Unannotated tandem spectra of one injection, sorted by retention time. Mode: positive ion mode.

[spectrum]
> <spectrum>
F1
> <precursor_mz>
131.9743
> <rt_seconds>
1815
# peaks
62.9299=27%
86.0972=45%
88.0050=30%
89.0026=16%
90.9038=99%
97.0100=100%
98.0078=41%
99.0039=8%
100.0141=6%
100.0251=6%
106.0152=35%
107.0129=7%
108.9142=15%
115.9644=15%
117.9593=6%
121.9664=33%
122.0196=11%
126.9244=27%

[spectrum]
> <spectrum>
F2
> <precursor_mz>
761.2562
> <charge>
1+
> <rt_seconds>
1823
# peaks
73.0657=7%
85.8720=6%
89.0603=100%
133.0858=44%
177.1124=15%
346.7960=6%
391.0358=90%
409.0467=12%
435.0624=30%
453.9455=7%
479.0874=25%
529.9940=6%
600.6237=7%
761.2512=17%

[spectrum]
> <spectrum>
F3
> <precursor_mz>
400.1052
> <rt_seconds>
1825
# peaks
161.0652=7%
163.0280=13%
178.2037=5%
181.0375=7%
190.9245=6%
207.0540=20%
233.0698=12%
251.0798=13%
378.0928=12%
400.1046=100%

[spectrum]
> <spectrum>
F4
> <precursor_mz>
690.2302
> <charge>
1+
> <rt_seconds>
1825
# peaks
73.9423=5%
89.0603=100%
92.0116=9%
133.0855=36%
232.9304=7%
318.3872=7%
391.0349=98%
435.0611=22%
479.0871=15%
673.2020=74%
690.2236=19%

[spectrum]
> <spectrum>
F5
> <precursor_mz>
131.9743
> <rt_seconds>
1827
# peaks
53.0422=4%
55.9353=7%
58.0735=5%
62.9300=43%
69.0992=5%
72.9379=5%
86.0972=57%
88.0048=31%
89.0025=10%
90.9038=100%
90.9484=6%
92.0117=12%
97.0100=83%
98.0077=33%
99.0036=9%
100.0248=12%
106.0151=18%
107.0132=6%
108.9144=15%
108.9587=5%
115.9645=14%
117.9606=5%
118.0351=11%
121.9666=44%
122.0198=10%
126.9245=24%

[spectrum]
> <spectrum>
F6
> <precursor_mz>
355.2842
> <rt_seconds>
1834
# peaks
57.0708=18%
68.9021=5%
69.0944=4%
75.9054=4%
79.9602=5%
81.0706=9%
92.8655=5%
95.0865=6%
151.0138=5%
170.8286=6%
179.0338=100%
197.0445=68%
204.1877=5%
219.8122=6%
288.9987=6%
299.0916=22%
355.2842=16%

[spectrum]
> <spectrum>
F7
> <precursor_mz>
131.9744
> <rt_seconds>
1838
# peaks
61.9288=4%
62.9300=32%
72.9378=5%
86.0970=65%
88.0050=29%
89.0026=16%
90.9039=100%
90.9487=5%
92.0098=8%
97.0101=100%
98.0078=39%
99.0037=6%
100.0251=7%
106.0151=17%
107.0130=5%
108.9144=23%
115.9645=17%
117.9602=5%
118.0353=7%
121.0964=5%
121.9664=39%
122.0194=12%
126.9243=28%

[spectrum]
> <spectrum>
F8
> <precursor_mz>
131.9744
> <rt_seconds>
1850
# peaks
55.9353=4%
56.9658=4%
60.0455=4%
62.9301=39%
75.9035=5%
75.9074=6%
79.0000=5%
86.0971=51%
88.0049=31%
89.0026=10%
90.9039=100%
97.0101=85%
98.0077=23%
99.0039=7%
100.0150=5%
100.0245=10%
106.0152=20%
108.9144=16%
115.9643=16%
117.9594=7%
118.0355=6%
121.9663=44%
122.0198=11%
126.9246=30%

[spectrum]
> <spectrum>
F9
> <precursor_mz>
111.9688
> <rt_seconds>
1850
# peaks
70.9427=25%
75.9032=5%
88.0049=6%
88.9530=33%
89.0025=34%
97.0101=8%
98.0078=100%
106.9633=33%
107.0131=21%
111.9690=6%

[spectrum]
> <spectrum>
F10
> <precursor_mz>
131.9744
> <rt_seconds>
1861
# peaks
62.9299=29%
86.0971=51%
88.0048=33%
89.0025=15%
90.9038=100%
97.0101=84%
98.0077=36%
99.0038=8%
100.0249=9%
106.0155=18%
107.0129=7%
108.9140=18%
115.9643=15%
117.9596=7%
118.0353=8%
121.9664=35%
122.0197=13%
126.9247=20%

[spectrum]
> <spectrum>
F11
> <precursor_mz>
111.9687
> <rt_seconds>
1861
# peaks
70.9426=32%
88.9530=37%
89.0026=46%
97.0100=9%
98.0077=100%
106.9634=33%
107.0129=21%
111.9687=7%

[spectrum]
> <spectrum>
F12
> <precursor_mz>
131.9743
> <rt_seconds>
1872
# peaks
62.9300=37%
86.0971=42%
88.0050=30%
89.0028=21%
90.9038=100%
90.9482=7%
97.0101=63%
98.0078=38%
100.0247=5%
106.0152=19%
107.0132=6%
108.9143=17%
115.9647=10%
116.9724=7%
117.9599=6%
118.0347=5%
121.9664=36%
122.0195=10%
126.9247=27%

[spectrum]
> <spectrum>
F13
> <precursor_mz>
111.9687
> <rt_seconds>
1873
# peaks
70.9427=35%
88.9530=49%
89.0025=50%
97.0101=11%
98.0078=100%
106.9634=28%
107.0128=22%

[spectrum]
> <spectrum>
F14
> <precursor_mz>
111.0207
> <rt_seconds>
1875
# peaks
78.9952=11%
87.0047=8%
88.0048=40%
97.0100=100%
106.0152=21%
111.0209=16%

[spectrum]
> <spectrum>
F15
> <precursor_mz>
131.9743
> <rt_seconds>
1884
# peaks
55.9353=5%
62.9299=36%
86.0972=60%
88.0048=38%
89.0027=13%
90.9038=100%
97.0100=96%
98.0078=34%
100.0250=7%
106.0153=14%
107.0133=8%
108.9145=15%
115.9644=18%
117.9597=8%
118.0348=4%
121.9664=39%
122.0195=13%
125.9612=6%
126.9245=28%
131.9747=7%

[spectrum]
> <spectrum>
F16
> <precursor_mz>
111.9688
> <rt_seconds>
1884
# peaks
70.9426=25%
88.9530=36%
89.0025=36%
97.0101=6%
98.0078=100%
106.9634=28%
107.0129=19%
111.9688=6%

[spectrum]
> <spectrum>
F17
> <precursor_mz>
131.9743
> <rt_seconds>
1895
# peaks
53.9279=4%
55.9354=7%
62.9299=43%
78.9998=7%
79.9980=4%
86.0972=57%
88.0048=29%
89.0028=11%
90.9039=98%
97.0100=100%
98.0077=41%
99.0043=7%
100.0250=13%
105.0289=5%
106.0153=18%
108.9141=17%
115.9644=19%
118.0350=9%
121.9666=44%
122.0194=12%
126.9245=31%

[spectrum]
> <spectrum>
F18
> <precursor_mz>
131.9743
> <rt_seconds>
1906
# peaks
62.9299=45%
86.0970=66%
88.0047=42%
89.0024=20%
90.9038=100%
90.9482=12%
97.0100=100%
98.0077=46%
99.0038=5%
100.0249=12%
106.0154=13%
107.0129=11%
108.9143=16%
108.9587=6%
113.9644=6%
115.9644=20%
117.9599=4%
118.0353=7%
121.9664=51%
122.0191=11%
126.9248=16%
131.9743=7%

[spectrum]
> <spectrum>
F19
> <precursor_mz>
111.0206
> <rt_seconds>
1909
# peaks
69.0705=4%
78.9950=9%
87.0046=9%
88.0048=42%
97.0100=100%
106.0151=20%
111.0209=16%

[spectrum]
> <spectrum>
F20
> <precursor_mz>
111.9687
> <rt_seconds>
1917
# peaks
70.9426=30%
88.9530=42%
89.0026=34%
97.0100=12%
98.0077=100%
106.9633=29%
107.0130=20%
111.9690=6%

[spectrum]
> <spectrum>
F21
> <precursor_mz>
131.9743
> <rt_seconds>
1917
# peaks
60.0452=5%
62.9300=31%
86.0971=56%
88.0050=35%
89.0028=11%
90.9038=81%
97.0100=100%
98.0078=42%
100.0246=8%
106.0153=21%
107.0127=8%
108.9144=13%
108.9581=5%
113.9638=6%
115.9642=24%
117.9598=7%
118.0352=9%
121.9664=38%
122.0197=11%
125.9620=4%
126.9243=22%

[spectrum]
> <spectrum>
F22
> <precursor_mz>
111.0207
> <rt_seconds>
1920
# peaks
78.9953=8%
87.0047=6%
88.0049=41%
97.0100=100%
106.0152=19%
111.0210=16%

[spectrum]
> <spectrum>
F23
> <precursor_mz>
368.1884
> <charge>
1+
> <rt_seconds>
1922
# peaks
243.0668=4%
307.1351=27%
309.1512=58%
325.1477=15%
327.1614=100%
327.2009=5%
345.1708=11%

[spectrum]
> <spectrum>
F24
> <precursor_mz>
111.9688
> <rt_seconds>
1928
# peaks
70.9426=34%
88.9531=37%
89.0025=42%
97.0102=13%
98.0078=100%
106.0152=4%
106.9634=28%
107.0129=23%

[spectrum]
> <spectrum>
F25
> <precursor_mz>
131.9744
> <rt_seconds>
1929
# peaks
62.9299=43%
86.0971=63%
88.0049=36%
89.0026=22%
90.9039=98%
97.0100=100%
98.0078=37%
100.0141=4%
100.0246=11%
106.0149=23%
107.0127=7%
108.9140=11%
115.9644=14%
116.9724=7%
117.9600=8%
118.0350=10%
121.9663=36%
122.0197=11%
125.8501=4%
126.9245=22%

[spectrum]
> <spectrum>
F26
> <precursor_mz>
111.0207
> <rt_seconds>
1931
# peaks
78.9950=7%
87.0046=6%
88.0048=41%
97.0100=100%
106.0153=19%
111.0209=11%

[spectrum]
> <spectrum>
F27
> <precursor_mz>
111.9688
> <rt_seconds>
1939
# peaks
70.9427=33%
88.9531=44%
89.0025=42%
97.0098=7%
98.0077=100%
106.9633=34%
107.0130=18%
111.9683=7%

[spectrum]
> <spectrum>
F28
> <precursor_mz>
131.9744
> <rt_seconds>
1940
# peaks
62.9299=32%
72.9379=4%
75.9034=4%
86.0971=49%
88.0048=50%
89.0027=19%
90.9039=72%
92.0101=5%
93.9678=4%
97.0101=100%
98.0076=41%
100.0151=4%
100.0252=6%
106.0152=33%
108.9143=15%
109.0196=6%
113.9636=5%
115.9646=22%
116.9720=6%
117.9601=5%
118.0353=8%
121.9664=46%
122.0194=5%
126.9243=23%

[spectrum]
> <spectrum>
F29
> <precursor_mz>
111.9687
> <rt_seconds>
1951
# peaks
70.9426=35%
88.0049=7%
88.9529=40%
89.0027=44%
92.0106=4%
97.0101=12%
98.0077=100%
106.9633=28%
107.0130=27%
111.9687=7%

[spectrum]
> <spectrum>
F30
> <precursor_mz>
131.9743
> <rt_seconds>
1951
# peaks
55.9354=4%
62.9299=42%
78.9997=8%
79.9976=4%
86.0971=60%
88.0049=34%
89.0026=18%
90.9039=85%
90.9485=5%
97.0100=100%
98.0075=34%
99.0042=6%
100.0248=10%
106.0152=20%
107.0128=13%
108.9145=19%
115.9643=19%
117.9599=5%
121.9665=34%
122.0192=7%
126.9245=25%
131.9752=5%

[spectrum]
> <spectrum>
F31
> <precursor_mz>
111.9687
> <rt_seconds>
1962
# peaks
70.9426=25%
88.0050=5%
88.9530=38%
89.0023=30%
97.0100=11%
98.0078=100%
106.9633=32%
107.0133=18%
111.9687=6%

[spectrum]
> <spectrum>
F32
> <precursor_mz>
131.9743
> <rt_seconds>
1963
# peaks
62.9299=31%
86.0971=48%
88.0049=51%
89.0026=10%
90.9039=61%
97.0100=100%
98.0078=42%
100.0246=8%
106.0152=18%
107.0128=10%
108.9139=6%
115.9646=13%
117.9600=6%
118.0350=8%
121.9663=33%
122.0196=7%
126.9246=22%
131.9748=7%

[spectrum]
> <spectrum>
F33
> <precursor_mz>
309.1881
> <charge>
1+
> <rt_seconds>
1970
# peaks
75.9035=8%
82.8733=5%
84.9584=6%
94.1101=5%
95.0862=6%
97.0113=16%
111.0268=16%
167.0890=100%
224.0197=5%
309.1885=17%

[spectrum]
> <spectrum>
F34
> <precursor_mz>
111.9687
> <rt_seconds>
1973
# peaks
70.9426=25%
88.9530=29%
89.0025=40%
97.0102=9%
98.0077=100%
106.9634=23%
107.0015=4%
107.0126=16%
111.9689=4%

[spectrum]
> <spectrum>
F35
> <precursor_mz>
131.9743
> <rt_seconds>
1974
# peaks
62.9299=32%
86.0971=45%
88.0048=40%
89.0026=15%
90.9038=80%
90.9484=5%
97.0100=100%
98.0077=43%
100.0247=5%
106.0150=18%
107.0130=11%
108.9142=14%
115.9643=21%
118.0353=7%
121.9663=42%
122.0194=4%
126.9244=25%

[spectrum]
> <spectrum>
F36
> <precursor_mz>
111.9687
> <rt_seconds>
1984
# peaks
70.9427=31%
88.0050=6%
88.9530=38%
89.0026=39%
92.0125=6%
97.0101=8%
98.0077=100%
106.9634=31%
107.0128=26%
111.9687=6%

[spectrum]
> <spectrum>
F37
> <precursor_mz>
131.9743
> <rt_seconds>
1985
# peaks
62.9300=35%
86.0971=53%
88.0048=56%
89.0026=7%
90.9038=87%
97.0100=100%
98.0078=49%
99.0036=10%
100.0246=9%
106.0152=12%
107.0127=8%
108.9141=15%
115.9642=18%
116.9721=10%
117.9596=7%
121.9663=43%
122.0195=21%
126.9248=21%
131.9743=5%

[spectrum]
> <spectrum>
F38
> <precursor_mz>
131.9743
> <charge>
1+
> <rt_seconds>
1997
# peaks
62.9299=31%
78.9998=4%
86.0970=45%
88.0047=40%
89.0023=16%
90.9038=59%
90.9483=4%
97.0100=100%
98.0077=45%
100.0248=8%
106.0151=22%
107.0130=6%
108.9143=9%
115.9643=19%
116.9725=6%
117.9596=7%
118.0353=6%
121.9663=32%
122.0193=7%
126.9247=13%

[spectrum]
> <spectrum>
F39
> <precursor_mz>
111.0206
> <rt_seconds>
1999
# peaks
69.0707=4%
78.9951=7%
87.0048=7%
88.0048=51%
97.0100=100%
106.0152=20%
111.0209=10%

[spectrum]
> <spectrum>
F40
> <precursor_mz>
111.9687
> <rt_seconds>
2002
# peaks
70.9427=31%
88.0048=4%
88.9529=37%
89.0026=38%
97.0100=12%
98.0077=100%
106.9633=33%
107.0129=26%
111.9689=6%

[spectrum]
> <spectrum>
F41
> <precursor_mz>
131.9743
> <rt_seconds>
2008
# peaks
62.9300=38%
86.0971=64%
88.0049=47%
89.0025=21%
90.9039=52%
97.0100=100%
98.0077=35%
100.0251=11%
103.9555=4%
106.0151=26%
107.0132=9%
108.9139=12%
113.9643=5%
115.9641=24%
117.9600=4%
118.0355=6%
121.9663=43%
126.9245=15%

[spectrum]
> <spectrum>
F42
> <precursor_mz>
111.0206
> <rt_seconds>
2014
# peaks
69.0708=5%
78.9950=7%
87.0048=6%
88.0048=39%
97.0100=100%
106.0152=20%
111.0209=11%

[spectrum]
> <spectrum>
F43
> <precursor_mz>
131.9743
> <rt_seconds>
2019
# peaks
62.9300=34%
86.0971=50%
88.0048=49%
89.0026=22%
90.9039=77%
92.0127=5%
97.0101=100%
98.0077=32%
100.0145=5%
100.0246=6%
106.0152=21%
107.0130=14%
108.9144=13%
115.9646=20%
116.9724=6%
117.9596=8%
118.0353=4%
121.9663=36%
122.0196=6%
126.9246=20%
131.9744=4%

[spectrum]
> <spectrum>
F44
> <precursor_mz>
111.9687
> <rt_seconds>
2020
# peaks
70.9426=24%
88.9530=39%
89.0025=47%
92.0114=5%
97.0102=11%
98.0077=100%
106.9634=25%
107.0130=25%
111.9685=5%

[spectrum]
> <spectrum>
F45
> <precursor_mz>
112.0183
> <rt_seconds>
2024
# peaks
70.9426=27%
88.9530=32%
89.0025=41%
97.0101=6%
98.0078=100%
106.9634=24%
107.0130=22%

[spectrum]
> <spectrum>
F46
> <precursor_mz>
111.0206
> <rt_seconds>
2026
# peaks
69.0708=9%
78.9950=8%
87.0046=7%
88.0048=46%
97.0100=100%
106.0151=20%
111.0210=9%

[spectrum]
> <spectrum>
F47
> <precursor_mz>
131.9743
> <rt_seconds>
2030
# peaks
62.9300=31%
78.9998=5%
86.0971=47%
88.0048=45%
89.0026=14%
90.9039=43%
90.9484=4%
92.0098=4%
97.0100=100%
98.0078=35%
100.0249=10%
106.0153=21%
107.0130=11%
108.9142=8%
115.9645=21%
117.9599=9%
118.0353=5%
121.9664=34%
126.9248=13%

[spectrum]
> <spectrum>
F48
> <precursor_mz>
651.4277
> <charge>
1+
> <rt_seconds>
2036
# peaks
89.0604=8%
92.0095=5%
237.0573=6%
333.1519=17%
335.1667=100%
351.1615=5%
353.1775=85%
370.7610=4%
651.4213=6%

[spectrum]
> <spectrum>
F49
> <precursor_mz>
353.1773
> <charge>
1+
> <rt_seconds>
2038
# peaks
67.0551=4%
90.9482=5%
237.0567=5%
255.0676=16%
283.1150=6%
331.1343=11%
333.1508=27%
335.1667=100%
351.1621=6%
353.1773=71%

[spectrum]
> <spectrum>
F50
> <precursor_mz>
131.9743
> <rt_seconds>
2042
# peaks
62.9300=27%
69.0707=4%
86.0971=53%
88.0049=41%
89.0025=15%
90.9039=44%
90.9481=4%
97.0100=100%
98.0077=35%
100.0248=7%
106.0155=22%
107.0131=8%
108.9143=9%
115.9644=15%
116.9724=6%
117.9600=6%
121.9663=34%
122.0195=6%
126.9242=13%

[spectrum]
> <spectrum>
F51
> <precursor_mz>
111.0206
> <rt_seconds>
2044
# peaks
55.0552=5%
69.0707=15%
78.9950=6%
87.0047=7%
88.0049=47%
97.0100=100%
106.0153=20%
111.0210=11%

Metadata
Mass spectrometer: Q Exactive
Method: iterative inclusion list acquisition
Material: sewage sludge
Title: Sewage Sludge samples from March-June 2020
